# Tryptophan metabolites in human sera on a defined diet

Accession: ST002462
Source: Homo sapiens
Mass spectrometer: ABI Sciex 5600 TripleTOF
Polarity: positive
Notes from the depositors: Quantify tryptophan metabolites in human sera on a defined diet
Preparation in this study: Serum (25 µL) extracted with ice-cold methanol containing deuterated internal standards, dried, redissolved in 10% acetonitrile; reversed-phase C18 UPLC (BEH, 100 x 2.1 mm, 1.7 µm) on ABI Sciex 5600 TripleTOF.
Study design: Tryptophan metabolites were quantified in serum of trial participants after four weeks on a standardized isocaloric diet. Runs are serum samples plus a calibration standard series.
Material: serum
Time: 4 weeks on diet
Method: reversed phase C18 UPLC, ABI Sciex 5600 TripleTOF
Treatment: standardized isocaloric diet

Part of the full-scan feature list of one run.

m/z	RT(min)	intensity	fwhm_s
132.015	6.71	7.2e1	37
125.976	6.71	7.0e1	39
167.052	6.71	5.7e1	21
163.126	6.71	5.1e1	16
85.035	6.71	4.9e1	14
102.063	6.71	4.5e1	25
347.244	6.75	6.9e2	18
181.103	6.75	4.5e2	18
325.259	6.75	2.8e2	18
135.092	6.75	1.6e2	14
81.076	6.75	1.4e2	21
109.074	6.75	1.3e2	14
127.087	6.75	1.2e2	30
163.091	6.75	1.1e2	18
198.094	6.75	3.9e1	18
223.118	6.79	5.9e2	14
245.103	6.79	1.9e2	44
98.992	6.79	1.5e2	14
155.121	6.82	4.1e2	14
199.152	6.82	1.2e2	14
138.992	6.82	8.0e1	55
369.394	6.82	7.6e1	39
210.137	6.82	6.9e1	21
74.065	6.82	6.8e1	57
75.049	6.82	3.5e1	23
138.141	6.86	2.3e2	11
140.001	6.86	1.6e2	23
59.052	6.86	1.1e2	53
121.111	6.86	1.0e2	16
267.150	6.90	5.2e2	16
227.152	6.90	2.7e2	32
285.163	6.90	2.6e2	18
137.109	6.90	2.0e2	18
119.097	6.90	1.8e2	28
273.198	6.98	5.9e2	34
262.886	7.02	1.0e2	21
53.016	7.05	2.6e2	14
112.087	7.05	3.7e1	11
153.143	7.09	1.7e2	21
172.113	7.09	1.1e2	16
